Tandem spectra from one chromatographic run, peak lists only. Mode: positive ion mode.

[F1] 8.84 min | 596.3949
89.066 : 4 | 117.096 : 10 | 157.107 : 3 | 175.138 : 11 | 233.179 : 5 | 255.159 : 3 | 313.204 : 7 | 331.212 : 8 | 349.188 : 8 | 360.216 : 4 | 371.244 : 3 | 389.250 : 11 | 407.224 : 4 | 418.256 : 3 | 447.293 : 14 | 465.267 : 4 | 476.299 : 3 | 505.331 : 9 | 563.370 : 7 | 564.385 : 3 | 581.356 : 7 | 596.394 : 100

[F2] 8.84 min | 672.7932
87.050 : 3 | 99.086 : 5 | 115.082 : 3 | 117.097 : 7 | 133.092 : 4 | 157.126 : 3 | 175.137 : 5 | 177.116 : 3 | 233.178 : 4 | 389.255 : 3 | 447.290 : 4 | 477.301 : 3 | 505.336 : 3 | 535.340 : 3 | 667.430 : 3 | 669.444 : 13 | 669.773 : 6 | 669.953 : 11 | 670.348 : 3 | 670.458 : 100 | 670.765 : 3 | 670.960 : 77

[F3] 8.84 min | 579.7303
87.049 : 69 | 99.085 : 33 | 115.081 : 50 | 117.096 : 79 | 133.090 : 47 | 173.101 : 36 | 175.138 : 92 | 233.178 : 40 | 331.211 : 47 | 363.201 : 37 | 371.249 : 34 | 389.250 : 100 | 445.282 : 32 | 447.294 : 95 | 448.292 : 44 | 479.283 : 32 | 505.339 : 70 | 537.325 : 61 | 563.383 : 45 | 576.717 : 47 | 577.041 : 34 | 577.365 : 41

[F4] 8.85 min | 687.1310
89.066 : 34 | 99.085 : 54 | 117.095 : 100 | 133.091 : 87 | 144.084 : 29 | 157.127 : 60 | 166.097 : 29 | 175.136 : 70 | 177.115 : 58 | 188.106 : 29 | 389.251 : 60 | 447.293 : 57 | 505.334 : 61 | 563.373 : 35 | 621.416 : 28 | 623.395 : 36 | 629.429 : 47 | 629.759 : 31 | 684.116 : 50 | 684.440 : 43 | 685.401 : 40 | 685.453 : 36

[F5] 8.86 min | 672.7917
89.066 : 4 | 99.084 : 4 | 115.081 : 6 | 117.095 : 11 | 133.090 : 7 | 157.125 : 4 | 175.137 : 6 | 177.116 : 5 | 186.129 : 3 | 233.180 : 5 | 389.254 : 4 | 447.295 : 5 | 448.297 : 3 | 505.335 : 4 | 535.342 : 3 | 549.363 : 3 | 563.379 : 4 | 669.444 : 15 | 669.763 : 6 | 669.949 : 13 | 670.459 : 100 | 670.959 : 76

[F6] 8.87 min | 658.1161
87.049 : 37 | 89.065 : 41 | 99.086 : 27 | 115.079 : 38 | 117.096 : 100 | 133.091 : 73 | 157.128 : 39 | 175.137 : 88 | 177.116 : 49 | 233.176 : 36 | 331.213 : 34 | 349.187 : 36 | 389.252 : 47 | 447.292 : 60 | 505.333 : 59 | 563.374 : 40 | 565.354 : 31 | 600.401 : 46 | 637.412 : 34 | 654.758 : 58 | 655.092 : 64 | 655.426 : 46

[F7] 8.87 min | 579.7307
87.049 : 45 | 99.087 : 22 | 115.079 : 25 | 117.096 : 65 | 133.090 : 56 | 175.136 : 33 | 186.130 : 21 | 255.158 : 35 | 313.203 : 46 | 331.213 : 39 | 363.198 : 24 | 371.246 : 27 | 389.253 : 72 | 447.294 : 100 | 448.297 : 37 | 454.289 : 25 | 479.285 : 31 | 505.335 : 62 | 563.372 : 45 | 576.370 : 21 | 576.711 : 28 | 577.040 : 43

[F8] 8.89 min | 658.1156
87.049 : 42 | 89.064 : 27 | 99.084 : 54 | 115.079 : 43 | 117.096 : 100 | 133.088 : 42 | 157.127 : 39 | 166.095 : 32 | 175.136 : 71 | 177.115 : 55 | 233.179 : 38 | 313.202 : 42 | 331.211 : 40 | 389.253 : 56 | 447.294 : 80 | 448.302 : 33 | 505.333 : 72 | 563.381 : 52 | 607.407 : 37 | 621.424 : 38 | 655.090 : 43 | 655.414 : 44

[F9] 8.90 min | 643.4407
87.049 : 40 | 99.085 : 35 | 103.044 : 27 | 117.096 : 100 | 133.091 : 54 | 144.082 : 34 | 157.127 : 34 | 175.136 : 83 | 177.114 : 42 | 233.177 : 28 | 389.250 : 49 | 391.233 : 24 | 447.292 : 48 | 477.305 : 25 | 505.336 : 50 | 549.353 : 27 | 563.376 : 46 | 640.082 : 54 | 640.415 : 84 | 640.746 : 42 | 641.085 : 30 | 641.428 : 38

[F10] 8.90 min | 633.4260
115.080 : 6 | 117.096 : 15 | 133.091 : 8 | 157.126 : 4 | 175.139 : 10 | 177.116 : 5 | 233.180 : 5 | 313.200 : 6 | 331.208 : 4 | 389.254 : 9 | 390.254 : 4 | 407.193 : 6 | 447.294 : 16 | 505.303 : 4 | 505.337 : 9 | 563.376 : 6 | 621.404 : 5 | 630.083 : 70 | 630.417 : 100 | 630.749 : 52 | 631.082 : 32 | 631.418 : 17

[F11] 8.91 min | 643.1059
89.065 : 47 | 99.086 : 47 | 115.079 : 38 | 117.096 : 100 | 133.090 : 92 | 157.126 : 35 | 175.137 : 84 | 177.118 : 36 | 233.179 : 43 | 331.209 : 35 | 389.252 : 57 | 433.274 : 32 | 437.240 : 41 | 447.295 : 78 | 505.337 : 58 | 549.353 : 34 | 563.379 : 46 | 611.370 : 36 | 640.078 : 48 | 640.411 : 62 | 640.758 : 38 | 641.434 : 48

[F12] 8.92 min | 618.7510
87.049 : 13 | 89.065 : 12 | 99.086 : 21 | 117.096 : 35 | 133.090 : 12 | 157.125 : 11 | 175.138 : 33 | 233.178 : 10 | 313.200 : 12 | 331.216 : 14 | 363.166 : 14 | 371.245 : 14 | 389.255 : 29 | 447.293 : 25 | 505.337 : 20 | 563.381 : 20 | 595.347 : 10 | 615.402 : 59 | 615.744 : 100 | 616.074 : 71 | 616.411 : 43 | 616.745 : 10

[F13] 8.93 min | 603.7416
87.050 : 33 | 103.044 : 22 | 117.059 : 22 | 117.096 : 49 | 175.137 : 74 | 186.128 : 27 | 313.204 : 21 | 371.240 : 21 | 377.185 : 23 | 389.252 : 53 | 390.257 : 24 | 447.291 : 57 | 448.291 : 22 | 490.299 : 22 | 505.337 : 39 | 551.306 : 21 | 563.383 : 32 | 581.718 : 24 | 600.725 : 86 | 601.060 : 100 | 601.396 : 34 | 601.731 : 26

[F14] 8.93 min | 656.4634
89.065 : 18 | 99.086 : 24 | 115.079 : 19 | 117.095 : 60 | 133.091 : 26 | 175.136 : 32 | 177.115 : 18 | 233.177 : 22 | 313.201 : 17 | 331.212 : 23 | 389.251 : 35 | 397.234 : 18 | 447.292 : 49 | 481.268 : 20 | 505.340 : 43 | 513.319 : 17 | 563.375 : 49 | 597.351 : 24 | 621.418 : 28 | 654.092 : 100 | 654.418 : 75 | 654.760 : 42

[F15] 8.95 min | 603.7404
87.049 : 20 | 103.046 : 16 | 117.096 : 57 | 175.137 : 32 | 186.128 : 14 | 233.180 : 20 | 313.203 : 14 | 319.139 : 25 | 331.208 : 15 | 377.179 : 15 | 389.255 : 31 | 435.219 : 21 | 447.254 : 17 | 447.295 : 51 | 493.264 : 15 | 505.335 : 41 | 519.324 : 17 | 563.379 : 20 | 600.733 : 100 | 601.065 : 96 | 601.403 : 68 | 601.731 : 27

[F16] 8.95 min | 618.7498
89.065 : 5 | 99.084 : 4 | 117.097 : 15 | 133.091 : 7 | 157.125 : 6 | 175.139 : 11 | 233.181 : 7 | 313.200 : 4 | 331.211 : 6 | 371.235 : 6 | 389.255 : 6 | 447.297 : 10 | 448.299 : 4 | 505.336 : 7 | 537.303 : 4 | 595.332 : 4 | 615.335 : 4 | 615.408 : 66 | 615.741 : 100 | 616.076 : 52 | 616.411 : 27 | 616.737 : 8

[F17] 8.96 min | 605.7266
87.049 : 10 | 103.044 : 6 | 117.096 : 20 | 157.110 : 6 | 157.127 : 7 | 175.138 : 15 | 233.181 : 7 | 313.204 : 9 | 319.143 : 5 | 331.211 : 7 | 345.195 : 6 | 377.183 : 8 | 389.256 : 13 | 447.295 : 13 | 461.273 : 6 | 490.301 : 7 | 505.337 : 13 | 506.343 : 6 | 519.321 : 8 | 563.373 : 10 | 603.403 : 9 | 605.728 : 100

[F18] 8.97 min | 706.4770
87.049 : 32 | 89.064 : 43 | 99.086 : 32 | 115.080 : 62 | 117.095 : 100 | 133.089 : 60 | 157.126 : 47 | 166.095 : 22 | 175.136 : 53 | 177.116 : 43 | 389.247 : 31 | 393.214 : 23 | 447.285 : 25 | 451.251 : 22 | 505.332 : 33 | 595.365 : 24 | 653.407 : 26 | 670.455 : 51 | 670.952 : 30 | 695.459 : 29 | 703.458 : 67 | 703.792 : 70

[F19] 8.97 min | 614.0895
89.066 : 24 | 115.080 : 20 | 117.095 : 63 | 133.091 : 30 | 175.137 : 35 | 177.116 : 19 | 233.178 : 18 | 313.203 : 20 | 331.211 : 24 | 371.243 : 22 | 389.252 : 48 | 447.292 : 47 | 476.294 : 18 | 505.338 : 39 | 549.351 : 18 | 563.376 : 42 | 610.735 : 35 | 611.067 : 33 | 611.392 : 100 | 611.735 : 18 | 611.886 : 66 | 612.388 : 26

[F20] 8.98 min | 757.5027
99.085 : 5 | 115.080 : 3 | 117.058 : 3 | 117.095 : 10 | 157.106 : 4 | 157.127 : 4 | 175.136 : 5 | 186.130 : 3 | 215.150 : 2 | 233.178 : 4 | 331.213 : 3 | 371.242 : 3 | 389.219 : 2 | 389.254 : 5 | 447.295 : 6 | 505.343 : 3 | 563.361 : 4 | 621.387 : 3 | 621.421 : 2 | 679.428 : 4 | 737.471 : 4 | 757.503 : 100

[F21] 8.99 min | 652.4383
87.048 : 25 | 103.044 : 31 | 115.080 : 41 | 117.095 : 73 | 133.091 : 42 | 157.128 : 30 | 175.135 : 53 | 177.117 : 28 | 233.179 : 36 | 331.209 : 22 | 389.253 : 35 | 447.297 : 27 | 505.334 : 30 | 590.403 : 27 | 630.076 : 50 | 630.418 : 69 | 630.742 : 35 | 649.083 : 30 | 649.416 : 89 | 649.749 : 100 | 650.083 : 56 | 650.416 : 37

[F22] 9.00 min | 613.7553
87.049 : 31 | 99.086 : 31 | 115.079 : 30 | 117.096 : 100 | 133.091 : 50 | 175.137 : 59 | 233.178 : 34 | 313.205 : 35 | 331.212 : 38 | 349.187 : 43 | 389.251 : 97 | 407.229 : 42 | 447.294 : 88 | 505.331 : 79 | 523.309 : 32 | 563.372 : 59 | 581.354 : 36 | 610.396 : 38 | 610.736 : 37 | 611.065 : 39 | 611.391 : 99 | 611.891 : 60

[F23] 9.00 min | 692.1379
87.049 : 32 | 89.065 : 36 | 99.086 : 38 | 115.079 : 44 | 117.096 : 100 | 133.089 : 48 | 144.082 : 23 | 157.128 : 38 | 166.094 : 21 | 175.136 : 66 | 177.118 : 45 | 233.177 : 37 | 389.249 : 41 | 447.294 : 63 | 505.333 : 46 | 563.378 : 33 | 621.420 : 29 | 634.422 : 20 | 679.463 : 26 | 688.782 : 39 | 689.118 : 44 | 689.446 : 34

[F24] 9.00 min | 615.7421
87.050 : 5 | 89.065 : 3 | 117.096 : 14 | 144.083 : 4 | 175.137 : 5 | 233.178 : 4 | 331.213 : 4 | 349.184 : 5 | 371.245 : 4 | 389.251 : 16 | 390.258 : 3 | 407.229 : 5 | 447.293 : 14 | 448.297 : 4 | 465.266 : 4 | 476.302 : 4 | 505.333 : 11 | 506.341 : 3 | 563.371 : 7 | 581.352 : 5 | 612.400 : 4 | 615.740 : 100

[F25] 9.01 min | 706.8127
89.064 : 67 | 99.085 : 45 | 115.081 : 47 | 117.095 : 97 | 133.091 : 100 | 144.082 : 35 | 157.127 : 59 | 175.136 : 99 | 177.117 : 61 | 233.179 : 51 | 389.251 : 47 | 447.295 : 53 | 461.284 : 42 | 505.339 : 47 | 563.377 : 37 | 649.103 : 72 | 670.454 : 46 | 670.967 : 35 | 697.430 : 43 | 703.459 : 37 | 703.797 : 52 | 704.121 : 44

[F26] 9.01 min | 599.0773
89.066 : 25 | 117.095 : 100 | 133.090 : 34 | 157.127 : 33 | 175.136 : 59 | 233.179 : 28 | 305.159 : 28 | 313.203 : 31 | 331.211 : 29 | 363.195 : 24 | 371.242 : 22 | 389.254 : 53 | 447.295 : 94 | 483.306 : 22 | 505.339 : 83 | 537.320 : 22 | 563.371 : 33 | 595.374 : 33 | 595.633 : 24 | 596.053 : 57 | 596.386 : 55 | 596.726 : 31

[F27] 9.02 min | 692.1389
87.050 : 29 | 89.066 : 37 | 99.085 : 49 | 115.080 : 44 | 117.096 : 100 | 133.090 : 42 | 157.127 : 44 | 175.137 : 65 | 177.117 : 30 | 233.178 : 29 | 371.243 : 24 | 389.251 : 37 | 447.292 : 43 | 477.309 : 21 | 505.336 : 33 | 563.377 : 37 | 595.366 : 20 | 621.412 : 23 | 679.463 : 28 | 688.780 : 27 | 689.118 : 34 | 689.459 : 23

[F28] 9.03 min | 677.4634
87.049 : 27 | 89.065 : 51 | 99.085 : 33 | 115.081 : 42 | 117.095 : 98 | 133.090 : 67 | 157.126 : 47 | 175.137 : 50 | 177.115 : 34 | 233.176 : 40 | 389.255 : 29 | 391.234 : 24 | 505.330 : 36 | 507.314 : 24 | 565.355 : 24 | 579.368 : 27 | 609.379 : 26 | 621.423 : 23 | 667.423 : 34 | 674.109 : 58 | 674.443 : 100 | 674.780 : 57

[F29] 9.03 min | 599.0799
99.085 : 24 | 115.078 : 25 | 117.096 : 94 | 133.090 : 24 | 175.137 : 39 | 233.180 : 33 | 305.159 : 24 | 313.201 : 40 | 331.211 : 35 | 363.200 : 26 | 371.241 : 32 | 389.255 : 56 | 447.294 : 100 | 448.302 : 26 | 479.286 : 25 | 505.339 : 50 | 563.380 : 54 | 595.373 : 29 | 595.638 : 29 | 595.885 : 29 | 596.060 : 32 | 596.385 : 26

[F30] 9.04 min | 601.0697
117.096 : 10 | 175.139 : 6 | 233.178 : 6 | 305.157 : 3 | 313.202 : 5 | 331.210 : 6 | 338.203 : 4 | 363.199 : 5 | 371.243 : 6 | 389.255 : 15 | 396.240 : 4 | 425.263 : 4 | 447.295 : 10 | 454.288 : 4 | 479.283 : 3 | 483.304 : 4 | 505.336 : 8 | 563.377 : 6 | 564.378 : 4 | 595.367 : 5 | 598.379 : 5 | 601.066 : 100

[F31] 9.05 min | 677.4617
87.049 : 30 | 89.065 : 30 | 99.085 : 51 | 115.080 : 48 | 117.095 : 100 | 133.090 : 47 | 144.082 : 23 | 157.126 : 39 | 175.136 : 60 | 177.117 : 49 | 233.177 : 26 | 389.252 : 32 | 447.290 : 37 | 477.303 : 24 | 491.318 : 22 | 505.339 : 28 | 563.375 : 32 | 621.422 : 30 | 651.435 : 25 | 674.104 : 30 | 674.437 : 44 | 674.774 : 33

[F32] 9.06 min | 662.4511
87.050 : 35 | 89.064 : 23 | 99.085 : 32 | 115.080 : 34 | 117.096 : 80 | 133.090 : 50 | 157.126 : 34 | 175.137 : 58 | 177.117 : 24 | 233.179 : 40 | 389.254 : 26 | 391.233 : 28 | 405.249 : 24 | 419.262 : 25 | 447.291 : 37 | 505.328 : 31 | 593.386 : 23 | 623.399 : 24 | 659.431 : 100 | 659.762 : 74 | 660.105 : 49 | 660.437 : 26

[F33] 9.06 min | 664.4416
87.050 : 5 | 99.086 : 6 | 115.081 : 5 | 117.095 : 7 | 133.089 : 8 | 157.126 : 5 | 175.137 : 6 | 177.114 : 6 | 233.177 : 4 | 313.201 : 5 | 389.250 : 6 | 432.272 : 5 | 447.291 : 6 | 477.303 : 4 | 505.327 : 5 | 563.377 : 5 | 609.410 : 5 | 621.417 : 5 | 661.419 : 9 | 661.751 : 7 | 662.088 : 5 | 664.438 : 100

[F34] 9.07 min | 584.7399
89.064 : 25 | 115.083 : 27 | 117.096 : 65 | 133.090 : 22 | 157.110 : 21 | 175.138 : 36 | 186.128 : 23 | 233.178 : 25 | 331.209 : 36 | 371.243 : 32 | 389.252 : 71 | 432.272 : 29 | 433.281 : 27 | 435.257 : 22 | 447.294 : 100 | 490.317 : 22 | 505.336 : 42 | 551.340 : 24 | 563.377 : 35 | 581.721 : 31 | 582.371 : 49 | 582.873 : 27

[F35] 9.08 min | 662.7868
87.049 : 30 | 89.065 : 50 | 99.086 : 43 | 115.079 : 37 | 117.095 : 100 | 133.091 : 64 | 157.126 : 27 | 175.138 : 81 | 177.114 : 39 | 233.179 : 29 | 389.252 : 65 | 447.291 : 73 | 495.280 : 26 | 505.332 : 54 | 593.385 : 28 | 621.419 : 38 | 623.400 : 26 | 653.408 : 30 | 659.431 : 52 | 659.766 : 69 | 660.098 : 42 | 660.437 : 29

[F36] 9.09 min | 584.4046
115.080 : 32 | 117.095 : 52 | 133.091 : 34 | 175.135 : 49 | 233.176 : 29 | 301.156 : 39 | 313.199 : 51 | 319.173 : 29 | 331.211 : 51 | 389.253 : 100 | 432.273 : 33 | 447.294 : 96 | 448.293 : 28 | 461.290 : 32 | 505.333 : 42 | 551.336 : 28 | 563.381 : 42 | 581.050 : 49 | 581.383 : 31 | 581.721 : 31 | 582.363 : 48 | 582.866 : 36

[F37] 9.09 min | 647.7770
89.065 : 29 | 99.086 : 26 | 115.081 : 29 | 117.096 : 75 | 133.090 : 36 | 157.127 : 47 | 175.136 : 38 | 177.117 : 29 | 313.202 : 29 | 389.252 : 45 | 447.293 : 42 | 463.290 : 29 | 477.304 : 26 | 521.329 : 24 | 563.371 : 30 | 579.377 : 26 | 593.388 : 21 | 621.417 : 22 | 644.757 : 100 | 645.089 : 98 | 645.428 : 59 | 645.766 : 33

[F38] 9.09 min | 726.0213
99.084 : 26 | 108.091 : 22 | 115.079 : 22 | 117.096 : 100 | 157.110 : 27 | 157.126 : 43 | 175.136 : 90 | 186.126 : 30 | 233.178 : 39 | 291.221 : 23 | 313.200 : 21 | 331.211 : 29 | 389.253 : 51 | 447.294 : 72 | 505.336 : 67 | 563.377 : 46 | 621.422 : 40 | 679.464 : 33 | 722.808 : 71 | 723.141 : 59 | 723.477 : 40 | 723.811 : 23

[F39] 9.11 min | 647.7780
87.050 : 37 | 89.064 : 34 | 99.086 : 48 | 115.080 : 56 | 117.095 : 100 | 133.091 : 52 | 157.126 : 36 | 175.137 : 65 | 177.116 : 25 | 233.176 : 44 | 389.253 : 66 | 393.212 : 24 | 447.294 : 63 | 505.336 : 33 | 563.369 : 30 | 565.357 : 25 | 579.373 : 25 | 644.411 : 27 | 644.759 : 60 | 645.090 : 64 | 645.427 : 66 | 645.762 : 26

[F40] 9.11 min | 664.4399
87.049 : 5 | 89.064 : 4 | 99.085 : 4 | 115.080 : 5 | 117.097 : 11 | 133.090 : 4 | 144.082 : 5 | 175.136 : 9 | 177.116 : 6 | 233.176 : 4 | 313.199 : 4 | 389.251 : 11 | 404.243 : 4 | 447.294 : 10 | 491.310 : 5 | 505.335 : 11 | 549.350 : 5 | 563.375 : 8 | 578.366 : 4 | 611.361 : 4 | 621.422 : 6 | 664.440 : 100

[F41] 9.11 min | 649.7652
89.066 : 5 | 99.085 : 5 | 115.080 : 6 | 117.096 : 11 | 133.090 : 6 | 157.128 : 6 | 175.138 : 11 | 177.116 : 4 | 233.179 : 5 | 331.212 : 4 | 389.254 : 11 | 393.211 : 5 | 447.294 : 9 | 505.336 : 8 | 563.380 : 6 | 621.421 : 6 | 625.378 : 4 | 646.739 : 5 | 647.074 : 5 | 647.417 : 6 | 647.739 : 4 | 649.765 : 100

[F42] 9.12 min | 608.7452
87.048 : 25 | 99.084 : 27 | 117.096 : 95 | 175.140 : 28 | 233.179 : 39 | 313.201 : 48 | 331.212 : 41 | 355.078 : 24 | 371.243 : 27 | 381.231 : 27 | 389.254 : 70 | 429.288 : 25 | 447.295 : 100 | 449.275 : 29 | 497.304 : 33 | 505.338 : 60 | 506.342 : 25 | 563.376 : 37 | 605.397 : 63 | 605.732 : 36 | 606.063 : 67 | 606.398 : 49

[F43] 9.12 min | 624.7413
103.042 : 5 | 108.090 : 5 | 115.080 : 9 | 117.095 : 19 | 133.088 : 4 | 157.107 : 4 | 175.137 : 7 | 233.176 : 5 | 313.202 : 5 | 331.213 : 5 | 371.240 : 5 | 389.252 : 9 | 403.235 : 6 | 432.259 : 5 | 447.291 : 13 | 461.280 : 4 | 505.338 : 11 | 563.375 : 11 | 621.084 : 6 | 621.414 : 15 | 622.030 : 9 | 624.739 : 100

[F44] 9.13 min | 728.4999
99.085 : 2 | 117.095 : 8 | 133.090 : 2 | 157.108 : 3 | 157.127 : 3 | 175.137 : 5 | 177.119 : 2 | 186.128 : 3 | 233.178 : 3 | 313.201 : 2 | 331.211 : 2 | 371.243 : 2 | 389.253 : 5 | 447.294 : 8 | 448.301 : 2 | 505.336 : 7 | 563.378 : 6 | 564.385 : 2 | 621.420 : 5 | 679.461 : 3 | 726.799 : 2 | 728.500 : 100

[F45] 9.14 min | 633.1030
89.065 : 40 | 99.084 : 24 | 115.081 : 33 | 117.096 : 98 | 133.091 : 47 | 144.082 : 24 | 157.108 : 25 | 157.126 : 47 | 175.136 : 76 | 233.178 : 25 | 349.187 : 33 | 389.252 : 60 | 419.264 : 26 | 447.292 : 88 | 463.290 : 24 | 505.334 : 62 | 563.381 : 46 | 621.416 : 40 | 630.083 : 100 | 630.419 : 95 | 630.753 : 60 | 631.405 : 25

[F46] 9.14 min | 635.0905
87.048 : 5 | 89.065 : 4 | 117.096 : 11 | 133.091 : 7 | 157.126 : 5 | 175.138 : 13 | 177.117 : 5 | 233.180 : 6 | 389.248 : 10 | 419.267 : 5 | 447.291 : 14 | 491.319 : 5 | 505.336 : 6 | 563.376 : 8 | 621.414 : 7 | 631.912 : 5 | 632.070 : 8 | 632.158 : 9 | 632.407 : 11 | 632.733 : 6 | 633.148 : 6 | 635.089 : 100

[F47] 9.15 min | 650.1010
115.080 : 9 | 117.095 : 15 | 133.090 : 7 | 175.137 : 11 | 233.179 : 8 | 313.199 : 9 | 331.212 : 6 | 389.254 : 17 | 393.214 : 9 | 440.272 : 7 | 447.293 : 17 | 469.295 : 7 | 505.337 : 14 | 527.333 : 7 | 563.376 : 13 | 621.418 : 7 | 625.377 : 7 | 647.074 : 6 | 647.426 : 6 | 647.733 : 7 | 648.438 : 11 | 650.100 : 100

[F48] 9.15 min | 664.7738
99.085 : 6 | 117.096 : 20 | 133.089 : 6 | 157.107 : 7 | 175.137 : 14 | 233.177 : 8 | 313.200 : 8 | 389.255 : 16 | 433.261 : 11 | 437.235 : 7 | 447.293 : 17 | 448.298 : 7 | 462.279 : 7 | 491.306 : 14 | 505.339 : 19 | 520.332 : 6 | 563.378 : 14 | 611.361 : 9 | 621.422 : 11 | 662.413 : 6 | 662.741 : 8 | 664.776 : 100

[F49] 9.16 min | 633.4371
87.049 : 29 | 99.086 : 32 | 117.095 : 100 | 133.090 : 50 | 157.127 : 34 | 175.138 : 63 | 233.178 : 40 | 349.185 : 29 | 371.243 : 33 | 389.250 : 74 | 407.229 : 32 | 447.293 : 88 | 465.268 : 30 | 505.333 : 68 | 506.343 : 28 | 563.374 : 79 | 581.355 : 40 | 621.416 : 47 | 630.078 : 48 | 630.418 : 54 | 630.747 : 31 | 631.911 : 31

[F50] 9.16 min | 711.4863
87.049 : 41 | 89.065 : 27 | 99.085 : 49 | 115.080 : 34 | 117.096 : 94 | 133.090 : 79 | 144.083 : 31 | 157.126 : 37 | 175.136 : 100 | 177.117 : 35 | 233.178 : 47 | 389.247 : 25 | 393.214 : 29 | 447.301 : 24 | 521.325 : 24 | 579.372 : 26 | 667.425 : 26 | 697.436 : 25 | 708.133 : 57 | 708.465 : 71 | 708.797 : 43 | 709.467 : 36

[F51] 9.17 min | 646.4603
99.085 : 13 | 115.080 : 18 | 117.096 : 39 | 133.091 : 19 | 175.137 : 30 | 177.118 : 12 | 233.177 : 12 | 313.200 : 16 | 331.212 : 12 | 371.239 : 12 | 389.253 : 26 | 393.211 : 12 | 447.294 : 35 | 451.250 : 13 | 505.339 : 21 | 563.378 : 22 | 620.405 : 12 | 621.422 : 20 | 625.375 : 12 | 644.085 : 90 | 644.421 : 100 | 644.758 : 53

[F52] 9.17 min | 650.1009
117.096 : 14 | 133.089 : 9 | 175.136 : 13 | 233.178 : 7 | 331.212 : 8 | 371.243 : 7 | 389.254 : 15 | 393.212 : 7 | 411.243 : 7 | 440.270 : 9 | 447.292 : 17 | 469.293 : 7 | 505.339 : 21 | 527.333 : 7 | 563.376 : 13 | 567.335 : 7 | 621.420 : 14 | 625.384 : 9 | 647.721 : 8 | 648.058 : 10 | 648.439 : 11 | 650.098 : 100

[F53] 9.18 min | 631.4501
99.086 : 21 | 115.079 : 21 | 117.096 : 88 | 133.090 : 38 | 175.137 : 54 | 177.116 : 21 | 233.178 : 30 | 313.200 : 25 | 331.211 : 35 | 349.188 : 25 | 371.236 : 27 | 389.252 : 76 | 407.227 : 33 | 447.291 : 73 | 465.268 : 21 | 505.330 : 57 | 506.336 : 21 | 563.371 : 56 | 581.355 : 26 | 621.416 : 48 | 629.409 : 100 | 629.742 : 85

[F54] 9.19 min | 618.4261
117.095 : 100 | 133.090 : 51 | 175.138 : 67 | 177.116 : 44 | 233.176 : 42 | 305.161 : 35 | 313.205 : 45 | 331.212 : 40 | 363.198 : 35 | 389.253 : 90 | 421.239 : 37 | 447.296 : 80 | 454.289 : 33 | 483.306 : 38 | 505.337 : 73 | 537.327 : 33 | 563.377 : 54 | 595.367 : 45 | 615.068 : 40 | 615.408 : 94 | 615.741 : 52 | 616.072 : 45

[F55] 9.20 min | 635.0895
115.080 : 5 | 117.096 : 10 | 157.126 : 4 | 175.137 : 8 | 233.178 : 5 | 313.202 : 5 | 331.207 : 5 | 349.186 : 6 | 371.243 : 4 | 389.252 : 13 | 407.225 : 4 | 418.257 : 5 | 447.291 : 17 | 476.292 : 5 | 505.334 : 12 | 506.339 : 4 | 563.375 : 9 | 581.355 : 5 | 621.418 : 7 | 632.416 : 5 | 633.381 : 5 | 635.090 : 100

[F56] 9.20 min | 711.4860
87.050 : 46 | 89.065 : 60 | 99.086 : 33 | 115.079 : 45 | 117.095 : 100 | 133.091 : 69 | 157.126 : 41 | 166.094 : 31 | 175.138 : 97 | 177.117 : 33 | 233.177 : 40 | 371.241 : 24 | 405.243 : 24 | 419.261 : 25 | 447.290 : 23 | 477.298 : 22 | 505.332 : 24 | 621.417 : 30 | 708.122 : 53 | 708.464 : 63 | 708.803 : 42 | 709.466 : 22

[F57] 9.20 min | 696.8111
87.050 : 32 | 89.066 : 27 | 99.085 : 57 | 115.080 : 37 | 117.096 : 100 | 133.090 : 72 | 151.091 : 25 | 157.127 : 43 | 175.136 : 64 | 177.117 : 43 | 233.179 : 27 | 389.254 : 25 | 447.287 : 34 | 505.333 : 27 | 565.357 : 25 | 593.386 : 29 | 623.393 : 38 | 679.459 : 28 | 693.455 : 81 | 693.788 : 75 | 694.124 : 56 | 694.462 : 30

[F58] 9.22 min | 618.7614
115.081 : 37 | 117.095 : 70 | 133.091 : 44 | 175.138 : 41 | 186.126 : 25 | 233.176 : 31 | 305.158 : 31 | 313.203 : 31 | 331.210 : 34 | 363.201 : 26 | 389.254 : 73 | 421.238 : 24 | 425.265 : 28 | 447.294 : 100 | 454.285 : 34 | 479.288 : 32 | 505.333 : 80 | 541.348 : 24 | 563.376 : 41 | 595.366 : 42 | 615.401 : 73 | 615.740 : 52

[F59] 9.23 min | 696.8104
87.049 : 23 | 89.065 : 42 | 99.084 : 35 | 115.081 : 40 | 117.095 : 100 | 133.091 : 81 | 157.127 : 47 | 175.138 : 58 | 177.117 : 37 | 233.179 : 45 | 389.252 : 28 | 391.233 : 20 | 433.267 : 23 | 447.293 : 34 | 491.317 : 23 | 505.333 : 32 | 563.374 : 32 | 621.415 : 25 | 679.461 : 22 | 693.458 : 44 | 693.789 : 59 | 694.126 : 36

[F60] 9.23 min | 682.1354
89.065 : 45 | 99.086 : 39 | 115.079 : 32 | 117.096 : 76 | 133.090 : 46 | 144.081 : 26 | 157.127 : 36 | 175.136 : 56 | 177.117 : 27 | 233.177 : 29 | 389.250 : 28 | 447.288 : 25 | 463.287 : 23 | 477.309 : 22 | 505.333 : 37 | 521.326 : 23 | 563.378 : 36 | 609.383 : 26 | 678.779 : 73 | 679.114 : 95 | 679.448 : 100 | 680.454 : 25

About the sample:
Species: Mus musculus
Acquired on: impact
Study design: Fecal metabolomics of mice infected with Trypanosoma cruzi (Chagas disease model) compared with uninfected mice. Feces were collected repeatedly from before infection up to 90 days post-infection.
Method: LC-MS C18 positive ESI, maXis Impact
Latitude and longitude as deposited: 32.84 N, 117.26 W
Material: feces
Treatment: uninfected control
Extract: 50% methanol
Infection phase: post
Health: healthy
Time: day 7 post-infection
